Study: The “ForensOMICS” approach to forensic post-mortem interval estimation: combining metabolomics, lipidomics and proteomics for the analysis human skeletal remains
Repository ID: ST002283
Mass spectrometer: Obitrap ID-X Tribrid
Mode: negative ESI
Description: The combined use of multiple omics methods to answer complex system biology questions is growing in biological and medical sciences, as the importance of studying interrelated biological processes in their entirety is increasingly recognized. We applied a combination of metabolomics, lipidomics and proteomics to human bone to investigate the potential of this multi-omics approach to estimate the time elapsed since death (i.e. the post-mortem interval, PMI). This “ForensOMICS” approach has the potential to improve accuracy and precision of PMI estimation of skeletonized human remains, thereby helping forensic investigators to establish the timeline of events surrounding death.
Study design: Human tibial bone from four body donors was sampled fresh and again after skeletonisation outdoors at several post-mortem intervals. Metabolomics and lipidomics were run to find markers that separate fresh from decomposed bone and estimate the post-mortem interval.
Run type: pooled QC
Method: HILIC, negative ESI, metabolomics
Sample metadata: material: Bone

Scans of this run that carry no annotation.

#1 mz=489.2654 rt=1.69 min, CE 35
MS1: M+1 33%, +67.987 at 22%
68.995 / 241
100.933 / 54
112.985 / 1000
158.975 / 33
409.217 / 22
433.453 / 22
453.211 / 30
453.245 / 81
453.279 / 25

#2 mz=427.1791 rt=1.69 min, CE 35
68.995 / 304
89.024 / 63
96.960 / 35
112.985 / 1000
362.950 / 21
381.213 / 49

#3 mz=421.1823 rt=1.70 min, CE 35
68.995 / 435
69.052 / 37
112.985 / 1000
145.048 / 46
308.848 / 39
327.164 / 50
333.154 / 49

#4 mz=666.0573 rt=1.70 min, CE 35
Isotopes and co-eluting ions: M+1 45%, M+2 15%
184.039 / 16
221.060 / 8
249.055 / 7
358.999 / 13
486.029 / 6
515.044 / 9
543.038 / 7
620.064 / 40
636.059 / 17
652.055 / 14
666.057 / 1000

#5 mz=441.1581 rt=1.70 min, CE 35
68.995 / 381
77.912 / 20
91.927 / 22
112.985 / 1000
160.073 / 22
214.144 / 65
230.192 / 21
327.215 / 21
395.200 / 26
406.883 / 23

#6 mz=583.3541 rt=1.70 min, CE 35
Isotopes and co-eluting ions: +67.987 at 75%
75.970 / 98
112.985 / 1000
114.942 / 111
153.067 / 188
272.297 / 108
311.223 / 152
315.944 / 104
354.236 / 119
392.975 / 309
517.239 / 118
523.187 / 107
579.149 / 115
583.346 / 243

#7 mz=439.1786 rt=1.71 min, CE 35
67.947 / 45
68.995 / 380
74.106 / 39
96.959 / 274
112.985 / 1000
117.147 / 42
139.050 / 42
172.041 / 39
255.781 / 39
275.237 / 42
335.341 / 42
358.364 / 41
393.177 / 79

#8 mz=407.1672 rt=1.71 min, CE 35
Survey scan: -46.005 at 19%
68.995 / 423
96.959 / 45
107.063 / 50
112.985 / 1000
160.162 / 43
210.980 / 146
214.119 / 44
252.781 / 52
342.979 / 64
361.187 / 77

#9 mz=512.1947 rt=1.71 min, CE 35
112.985 / 491
181.159 / 89
182.162 / 94
213.783 / 48
225.040 / 55
225.149 / 261
226.152 / 166
243.159 / 75
259.714 / 50
296.101 / 52
301.129 / 59
363.714 / 57
432.800 / 46
451.352 / 145
452.356 / 1000
463.027 / 47
466.237 / 114
466.281 / 66

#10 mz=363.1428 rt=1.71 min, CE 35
61.988 / 198
68.995 / 51
112.985 / 56
118.992 / 397
144.066 / 37
150.805 / 34
154.982 / 35
168.988 / 1000
269.213 / 35
273.012 / 34
297.156 / 74
299.171 / 74
312.258 / 36
318.978 / 990
327.165 / 118
327.201 / 54
344.942 / 38
347.364 / 38

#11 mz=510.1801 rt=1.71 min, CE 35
112.985 / 1000
189.825 / 94
204.016 / 110
234.140 / 106
265.147 / 164
329.400 / 108

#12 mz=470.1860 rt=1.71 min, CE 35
68.035 / 119
68.995 / 218
93.016 / 101
112.985 / 1000
225.149 / 271
226.153 / 177
242.175 / 983
243.178 / 892
319.867 / 124
325.815 / 144
380.191 / 177
424.219 / 749
424.256 / 330

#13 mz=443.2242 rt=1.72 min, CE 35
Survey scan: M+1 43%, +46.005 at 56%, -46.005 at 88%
68.995 / 308
105.017 / 136
112.985 / 1000
113.071 / 70
114.891 / 64
133.012 / 64
171.102 / 59
318.111 / 60
340.962 / 62
397.221 / 193
425.232 / 108

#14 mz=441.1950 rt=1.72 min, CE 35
68.995 / 291
71.083 / 38
76.940 / 37
112.985 / 1000
171.101 / 58
221.954 / 41
277.112 / 46
312.947 / 58
372.054 / 43

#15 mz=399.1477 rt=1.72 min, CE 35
68.995 / 252
69.982 / 97
85.962 / 92
87.045 / 124
98.989 / 102
112.985 / 1000
183.811 / 101
198.787 / 92
211.881 / 94
221.154 / 157
236.104 / 120
311.221 / 340
321.155 / 209
337.218 / 139
339.232 / 166
353.182 / 343
353.219 / 542
381.225 / 192

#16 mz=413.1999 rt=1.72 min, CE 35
68.995 / 46
112.985 / 208
118.992 / 63
168.989 / 1000
196.984 / 22
218.985 / 262
367.197 / 39
368.975 / 891

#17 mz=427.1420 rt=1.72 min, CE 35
68.995 / 323
81.952 / 42
94.045 / 41
109.854 / 45
112.985 / 1000
135.897 / 38
240.134 / 48
258.199 / 39
281.341 / 42
311.223 / 46
311.753 / 43
353.218 / 63
362.949 / 47
368.265 / 45
381.214 / 170
400.962 / 43

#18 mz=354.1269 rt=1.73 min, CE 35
68.995 / 352
112.985 / 1000
140.884 / 48
180.996 / 48
204.897 / 43
249.983 / 51
293.211 / 56
295.226 / 93
334.796 / 49
336.221 / 134
347.139 / 41

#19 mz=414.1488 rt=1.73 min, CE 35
68.995 / 358
112.985 / 1000
168.988 / 362
169.992 / 132
212.139 / 107
247.921 / 105
279.163 / 154
295.250 / 92
309.205 / 132
350.217 / 121
368.193 / 765
368.229 / 973
369.978 / 370

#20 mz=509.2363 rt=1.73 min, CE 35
72.959 / 68
96.960 / 125
112.985 / 279
148.023 / 74
148.030 / 79
265.147 / 1000
266.150 / 334
279.867 / 85
418.972 / 112
462.967 / 77
463.230 / 214
463.266 / 482
500.736 / 83

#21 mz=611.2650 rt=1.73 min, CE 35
112.985 / 333
115.920 / 134
158.975 / 191
162.850 / 127
187.172 / 121
189.951 / 122
192.216 / 137
196.807 / 135
206.096 / 123
265.147 / 532
279.162 / 172
297.151 / 1000
302.819 / 132
311.168 / 215
312.224 / 118
415.224 / 124
532.471 / 129
565.271 / 168

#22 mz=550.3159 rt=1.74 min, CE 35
96.960 / 73
101.054 / 65
112.985 / 80
176.013 / 58
192.215 / 69
236.103 / 71
240.134 / 84
265.146 / 1000
266.150 / 73
267.142 / 65
279.162 / 309
293.174 / 73
349.934 / 61
399.740 / 62
472.218 / 60
474.236 / 81
501.935 / 64
504.254 / 69

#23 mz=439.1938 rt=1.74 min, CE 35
68.995 / 260
112.985 / 1000
361.407 / 170
371.279 / 474

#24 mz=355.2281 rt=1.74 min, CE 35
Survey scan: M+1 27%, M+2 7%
61.010 / 78
112.985 / 205
137.096 / 68
155.107 / 85
171.101 / 104
193.122 / 62
209.117 / 231
211.133 / 61
247.205 / 138
265.215 / 67
281.211 / 61
291.195 / 921
293.211 / 338
309.155 / 120
309.206 / 993
327.202 / 194
337.218 / 537
355.229 / 1000

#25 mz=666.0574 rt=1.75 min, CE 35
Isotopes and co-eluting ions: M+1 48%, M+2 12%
184.039 / 21
221.059 / 8
249.054 / 10
265.146 / 8
358.999 / 19
486.029 / 8
515.044 / 13
543.039 / 9
620.065 / 45
636.060 / 21
652.055 / 13
666.057 / 1000

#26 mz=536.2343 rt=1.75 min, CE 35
77.001 / 36
88.968 / 30
96.960 / 111
112.985 / 39
158.975 / 38
222.124 / 51
235.877 / 35
240.134 / 119
265.147 / 1000
279.162 / 336
295.228 / 32
297.152 / 35
393.977 / 45
460.219 / 149
490.229 / 205
526.273 / 34

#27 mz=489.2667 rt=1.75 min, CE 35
68.995 / 255
100.933 / 177
112.985 / 1000
113.047 / 147
152.035 / 207
158.975 / 162
161.065 / 140
225.242 / 171
244.230 / 167
253.166 / 153
265.146 / 237
312.930 / 173
357.325 / 180

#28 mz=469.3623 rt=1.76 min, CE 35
112.985 / 1000
127.051 / 67
157.921 / 52
180.972 / 150
181.159 / 104
213.190 / 63
225.148 / 128
242.175 / 899
248.959 / 249
265.146 / 824
271.176 / 63
297.151 / 130
311.167 / 80
333.134 / 119
362.356 / 64
423.204 / 189
423.235 / 240

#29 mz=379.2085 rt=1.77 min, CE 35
146.960 / 22
174.955 / 47
183.011 / 71
223.132 / 34
233.115 / 26
293.211 / 76
295.227 / 30
299.198 / 52
311.167 / 1000
311.221 / 130
315.192 / 86
333.204 / 44
379.208 / 42

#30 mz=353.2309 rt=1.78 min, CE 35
79.957 / 124
96.959 / 1000
122.975 / 107
183.101 / 235
251.088 / 158
251.199 / 92
267.195 / 513
269.212 / 145
273.183 / 93
285.207 / 99
289.177 / 292
306.942 / 219
307.190 / 194
317.211 / 84
319.682 / 88
325.187 / 107
343.050 / 89
353.231 / 229

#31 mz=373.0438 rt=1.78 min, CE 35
91.022 / 99
127.051 / 109
129.103 / 117
133.029 / 116
151.087 / 115
163.039 / 131
177.018 / 473
186.124 / 128
208.975 / 120
225.007 / 116
297.155 / 379
299.208 / 144
309.191 / 152
327.166 / 446
327.202 / 1000
327.238 / 296
357.013 / 590
373.043 / 159

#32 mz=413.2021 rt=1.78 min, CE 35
73.045 / 61
112.985 / 71
118.992 / 125
131.992 / 60
141.103 / 76
168.989 / 1000
218.985 / 251
253.154 / 91
277.143 / 74
277.183 / 474
309.207 / 61
311.221 / 103
339.238 / 141
345.169 / 78
367.196 / 127
367.233 / 575
368.975 / 884
404.915 / 60

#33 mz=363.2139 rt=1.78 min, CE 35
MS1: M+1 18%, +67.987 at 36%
118.992 / 33
168.988 / 66
171.101 / 29
183.101 / 33
183.138 / 54
195.138 / 101
208.975 / 66
225.006 / 309
277.216 / 261
279.162 / 49
282.994 / 107
295.136 / 28
295.226 / 1000
299.025 / 440
301.005 / 34
317.208 / 210
318.978 / 101
363.214 / 389

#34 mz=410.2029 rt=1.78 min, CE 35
96.960 / 236
130.087 / 272
150.979 / 160
152.817 / 185
265.146 / 1000
291.266 / 206
364.198 / 248

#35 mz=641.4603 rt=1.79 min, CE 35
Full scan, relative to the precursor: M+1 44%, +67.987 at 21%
171.102 / 167
211.133 / 109
265.147 / 365
277.183 / 67
279.162 / 161
293.211 / 131
295.226 / 76
297.152 / 184
311.167 / 346
311.222 / 169
312.170 / 64
325.183 / 137
329.232 / 841
463.272 / 67
518.041 / 49
595.313 / 51
595.363 / 64
641.461 / 1000

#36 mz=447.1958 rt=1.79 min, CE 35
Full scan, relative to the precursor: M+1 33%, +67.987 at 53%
112.985 / 152
174.955 / 105
183.012 / 20
225.007 / 59
242.942 / 22
293.211 / 52
295.226 / 70
299.198 / 48
311.167 / 1000
311.188 / 25
311.221 / 40
315.192 / 105
333.204 / 55
341.181 / 53
363.214 / 42
379.154 / 112
379.208 / 108
401.217 / 25

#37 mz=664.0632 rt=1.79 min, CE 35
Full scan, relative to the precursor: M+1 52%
112.985 / 36
245.902 / 36
265.147 / 293
266.150 / 68
277.183 / 80
279.162 / 134
311.167 / 124
325.182 / 39
339.930 / 34
344.121 / 34
362.679 / 34
403.491 / 36
572.297 / 38
575.487 / 38
596.053 / 41
618.071 / 58
664.063 / 1000

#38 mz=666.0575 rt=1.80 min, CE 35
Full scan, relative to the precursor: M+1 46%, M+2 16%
184.039 / 26
221.059 / 10
249.054 / 12
265.146 / 13
279.162 / 5
311.167 / 7
358.999 / 17
486.029 / 11
515.044 / 17
543.038 / 8
608.063 / 6
620.064 / 41
636.059 / 16
652.056 / 11
666.057 / 1000

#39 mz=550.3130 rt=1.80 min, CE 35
96.959 / 125
112.985 / 71
265.146 / 1000
266.150 / 76
277.183 / 175
279.162 / 702
291.198 / 88
293.177 / 103
293.211 / 102
295.226 / 99
297.153 / 69
309.173 / 144
311.167 / 79
312.172 / 74
335.150 / 79
463.026 / 61
474.233 / 86
483.770 / 61

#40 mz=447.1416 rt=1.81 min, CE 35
112.985 / 164
174.955 / 74
183.011 / 21
223.132 / 22
225.006 / 138
277.216 / 32
293.211 / 34
295.226 / 62
299.198 / 46
311.146 / 21
311.167 / 1000
311.222 / 35
315.193 / 90
333.203 / 28
341.181 / 46
363.214 / 72
379.154 / 110
379.208 / 101

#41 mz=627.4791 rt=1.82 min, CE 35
265.147 / 187
277.216 / 130
279.162 / 96
291.198 / 122
293.211 / 198
295.226 / 1000
297.152 / 79
309.173 / 112
311.167 / 933
311.222 / 91
312.170 / 70
313.237 / 400
315.192 / 76
315.253 / 271
325.183 / 222
581.399 / 76
609.474 / 111
627.479 / 162

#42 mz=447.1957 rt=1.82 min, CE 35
112.985 / 953
225.007 / 339
277.183 / 191
282.993 / 214
295.226 / 456
297.152 / 697
297.242 / 238
301.213 / 173
313.164 / 284
313.237 / 522
317.208 / 558
329.232 / 206
335.219 / 518
357.012 / 170
365.229 / 187
381.224 / 1000
403.232 / 151
431.031 / 174

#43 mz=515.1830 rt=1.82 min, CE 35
112.985 / 231
158.975 / 26
174.955 / 75
265.147 / 29
277.216 / 26
293.210 / 48
295.227 / 85
299.198 / 45
311.167 / 1000
311.188 / 22
315.192 / 61
333.203 / 29
363.214 / 108
379.154 / 185
379.209 / 69
401.192 / 28
469.278 / 50
469.315 / 24

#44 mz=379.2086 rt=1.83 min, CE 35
174.955 / 35
183.011 / 75
183.102 / 26
223.133 / 32
277.216 / 22
293.211 / 77
295.226 / 79
299.198 / 66
311.167 / 1000
311.221 / 54
315.192 / 89
333.203 / 27

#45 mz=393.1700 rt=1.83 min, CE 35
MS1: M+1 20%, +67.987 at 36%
183.011 / 67
325.183 / 1000

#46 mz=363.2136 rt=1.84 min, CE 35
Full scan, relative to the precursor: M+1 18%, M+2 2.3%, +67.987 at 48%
183.011 / 108
184.019 / 25
185.117 / 29
227.003 / 23
279.232 / 79
297.151 / 1000
297.242 / 890
301.022 / 61
317.209 / 25
319.225 / 99

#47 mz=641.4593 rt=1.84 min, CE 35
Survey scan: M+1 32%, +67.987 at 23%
171.102 / 196
265.146 / 294
277.183 / 123
279.162 / 200
291.198 / 106
293.211 / 126
295.227 / 171
297.151 / 160
311.167 / 493
311.221 / 212
312.171 / 169
325.183 / 854
326.185 / 131
329.232 / 799
463.272 / 198
505.317 / 132
595.370 / 129
641.460 / 1000

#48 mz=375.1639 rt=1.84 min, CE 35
69.975 / 106
102.956 / 353
163.098 / 120
199.169 / 147
225.006 / 221
227.004 / 186
266.963 / 192
282.994 / 1000
291.198 / 434
299.207 / 202
307.157 / 243
329.046 / 277
329.218 / 159
339.232 / 104
357.012 / 862
359.010 / 932
360.992 / 157
364.794 / 105

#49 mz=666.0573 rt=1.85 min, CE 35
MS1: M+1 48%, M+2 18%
184.039 / 28
221.060 / 12
249.054 / 9
265.147 / 10
311.167 / 7
325.182 / 20
326.186 / 5
358.999 / 17
486.030 / 7
515.043 / 12
543.039 / 6
608.061 / 6
620.065 / 49
636.059 / 16
652.055 / 13
666.057 / 1000

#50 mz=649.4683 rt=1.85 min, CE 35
112.985 / 194
131.034 / 145
163.060 / 158
169.123 / 683
205.071 / 177
265.147 / 621
277.183 / 275
279.162 / 625
291.199 / 214
293.211 / 193
295.226 / 348
297.151 / 192
297.242 / 151
311.167 / 522
325.183 / 215
335.220 / 151
479.248 / 1000
649.461 / 296

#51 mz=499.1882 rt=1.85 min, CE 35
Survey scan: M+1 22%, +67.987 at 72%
96.960 / 101
100.933 / 92
112.985 / 954
158.975 / 92
226.180 / 172
277.216 / 189
279.162 / 271
293.211 / 77
295.226 / 956
297.241 / 80
311.168 / 130
317.208 / 170
363.214 / 1000
409.221 / 74
416.979 / 130
435.012 / 122
453.237 / 219
453.283 / 248

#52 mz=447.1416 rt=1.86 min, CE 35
112.985 / 232
174.955 / 73
208.976 / 51
223.027 / 41
225.007 / 374
243.017 / 34
277.216 / 50
293.211 / 80
295.226 / 179
299.197 / 89
311.167 / 1000
315.193 / 144
317.208 / 43
333.203 / 49
341.181 / 42
363.214 / 179
379.155 / 131
379.209 / 179

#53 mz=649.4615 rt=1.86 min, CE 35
112.985 / 279
115.040 / 257
169.123 / 1000
205.070 / 245
265.146 / 811
277.183 / 318
279.162 / 617
291.198 / 342
293.211 / 255
295.226 / 562
297.243 / 246
311.167 / 983
313.236 / 232
317.208 / 351
325.183 / 312
335.220 / 349
479.248 / 965
649.463 / 557

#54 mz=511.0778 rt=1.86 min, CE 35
223.027 / 161
225.007 / 1000
243.018 / 81
284.974 / 68
291.199 / 56
295.227 / 73
299.025 / 129
311.167 / 59
325.183 / 120
333.072 / 131
357.013 / 249
373.044 / 187
375.022 / 65
435.240 / 69
451.353 / 167
465.169 / 150
465.282 / 95
492.978 / 159

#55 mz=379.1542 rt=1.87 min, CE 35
171.102 / 23
174.955 / 47
183.011 / 52
183.102 / 40
195.138 / 25
223.132 / 57
233.114 / 20
277.216 / 44
291.120 / 26
293.211 / 105
295.226 / 181
299.198 / 113
311.167 / 1000
311.221 / 53
315.192 / 143
333.203 / 47

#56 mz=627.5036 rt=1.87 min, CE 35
171.102 / 55
265.146 / 84
277.184 / 39
277.216 / 79
279.162 / 36
291.198 / 106
293.178 / 68
293.211 / 124
294.214 / 35
295.227 / 1000
296.231 / 33
297.152 / 44
311.167 / 375
311.221 / 31
313.237 / 211
315.193 / 36
315.253 / 167
325.183 / 80

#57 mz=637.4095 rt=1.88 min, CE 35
112.985 / 203
183.011 / 35
214.207 / 28
248.959 / 49
265.146 / 80
277.183 / 51
279.162 / 34
291.198 / 66
293.211 / 71
295.226 / 152
297.151 / 119
297.242 / 113
311.167 / 172
311.222 / 36
319.226 / 35
325.183 / 1000
341.250 / 81
365.229 / 104

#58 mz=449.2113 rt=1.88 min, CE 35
112.985 / 1000
183.101 / 150
225.007 / 235
227.003 / 194
279.231 / 214
282.994 / 223
295.227 / 481
297.152 / 154
297.242 / 630
301.214 / 204
313.237 / 163
317.208 / 443
329.231 / 123
335.219 / 418
357.012 / 141
365.229 / 537
381.224 / 949
403.205 / 179

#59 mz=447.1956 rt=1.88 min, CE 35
112.985 / 369
174.955 / 84
208.975 / 122
223.133 / 52
225.007 / 865
243.017 / 61
277.215 / 86
293.211 / 174
295.226 / 282
299.198 / 107
311.167 / 1000
311.221 / 55
315.193 / 224
317.208 / 59
333.204 / 73
363.214 / 302
379.154 / 98
379.208 / 223

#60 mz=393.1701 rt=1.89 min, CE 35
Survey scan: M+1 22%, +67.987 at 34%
183.011 / 61
325.183 / 1000

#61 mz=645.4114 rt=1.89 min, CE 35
100.933 / 77
110.952 / 58
183.011 / 76
265.147 / 113
277.183 / 148
291.198 / 106
293.177 / 72
293.210 / 218
295.226 / 587
297.152 / 65
299.197 / 113
311.167 / 924
315.192 / 156
325.183 / 1000
326.187 / 123
327.178 / 88
358.993 / 78
645.418 / 200

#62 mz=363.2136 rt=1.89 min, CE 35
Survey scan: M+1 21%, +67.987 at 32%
155.107 / 23
185.117 / 21
279.232 / 93
297.152 / 174
297.242 / 1000
301.023 / 31
317.208 / 29
319.225 / 97

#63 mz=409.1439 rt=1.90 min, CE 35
100.866 / 22
143.082 / 29
167.087 / 23
172.037 / 23
183.011 / 68
185.093 / 24
210.217 / 27
219.056 / 28
269.121 / 23
325.160 / 35
325.183 / 1000
325.205 / 47
363.232 / 129

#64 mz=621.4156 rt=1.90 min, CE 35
112.985 / 32
180.972 / 21
183.011 / 40
248.959 / 31
265.146 / 24
277.182 / 28
291.197 / 50
293.178 / 25
293.211 / 31
295.227 / 54
297.242 / 86
311.168 / 34
316.946 / 22
325.160 / 29
325.183 / 1000
325.216 / 21
326.186 / 28
327.181 / 30

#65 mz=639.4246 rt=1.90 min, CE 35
183.011 / 49
277.183 / 37
291.198 / 61
293.212 / 34
295.226 / 74
297.152 / 39
297.242 / 32
305.215 / 22
311.167 / 62
325.183 / 1000
325.205 / 33
326.186 / 92
327.178 / 23
339.199 / 42
343.227 / 26
361.216 / 29
593.391 / 33

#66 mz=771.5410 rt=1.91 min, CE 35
112.985 / 113
138.061 / 40
154.918 / 40
217.834 / 49
291.112 / 58
295.227 / 101
297.241 / 77
305.213 / 116
325.183 / 1000
363.213 / 132
706.915 / 64
719.840 / 62

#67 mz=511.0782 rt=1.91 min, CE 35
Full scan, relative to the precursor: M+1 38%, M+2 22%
168.999 / 38
208.976 / 67
223.027 / 180
225.007 / 1000
239.058 / 48
243.017 / 82
282.994 / 64
284.973 / 43
299.025 / 114
325.182 / 25
333.072 / 70
357.013 / 219
373.044 / 248
373.068 / 26
375.023 / 53
447.063 / 39
465.170 / 51
492.979 / 38

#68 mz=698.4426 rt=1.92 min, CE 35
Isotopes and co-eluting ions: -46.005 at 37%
204.146 / 24
293.211 / 58
294.215 / 29
295.227 / 40
305.213 / 21
311.167 / 26
325.183 / 71
381.261 / 25
395.275 / 26
398.277 / 30
400.094 / 49
402.091 / 29
413.286 / 55
558.383 / 22
608.412 / 1000
652.438 / 35

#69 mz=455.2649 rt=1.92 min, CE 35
96.960 / 81
112.985 / 160
182.000 / 51
213.201 / 58
244.112 / 54
297.242 / 150
325.183 / 109
366.205 / 48
391.232 / 106
395.374 / 48
409.244 / 75
416.916 / 52
445.760 / 53
455.266 / 1000

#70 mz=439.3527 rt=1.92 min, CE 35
185.116 / 408
192.833 / 547
218.976 / 480
295.225 / 778
301.023 / 890
359.010 / 872
375.040 / 1000
393.299 / 571

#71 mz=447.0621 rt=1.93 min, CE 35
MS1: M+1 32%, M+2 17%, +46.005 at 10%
112.985 / 83
208.975 / 130
223.027 / 55
225.007 / 1000
243.017 / 90
277.215 / 27
293.211 / 30
295.226 / 82
299.198 / 31
311.167 / 47
315.193 / 41
363.214 / 100
379.209 / 40

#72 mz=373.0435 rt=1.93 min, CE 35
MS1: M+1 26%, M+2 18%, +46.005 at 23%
79.957 / 114
91.022 / 96
105.034 / 52
133.029 / 139
163.039 / 189
177.018 / 614
208.975 / 183
223.027 / 104
224.028 / 59
225.006 / 437
225.024 / 132
243.017 / 54
282.995 / 67
305.214 / 883
340.980 / 60
357.013 / 1000
358.991 / 126
373.043 / 203

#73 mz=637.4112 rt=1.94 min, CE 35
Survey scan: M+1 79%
112.985 / 75
182.114 / 22
183.011 / 67
194.935 / 23
243.942 / 23
291.198 / 63
293.178 / 38
293.211 / 28
295.227 / 57
297.242 / 57
305.214 / 191
311.167 / 34
321.244 / 23
325.183 / 1000
339.199 / 244
339.234 / 32
341.250 / 22
365.230 / 32

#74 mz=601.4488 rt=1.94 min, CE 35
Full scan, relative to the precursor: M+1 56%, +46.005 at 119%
76.911 / 27
79.957 / 67
94.043 / 25
112.985 / 61
186.877 / 28
236.025 / 28
269.211 / 36
290.179 / 32
291.199 / 51
293.179 / 40
295.227 / 66
297.243 / 41
305.214 / 1000
372.111 / 27
381.221 / 32
518.755 / 38
560.365 / 30
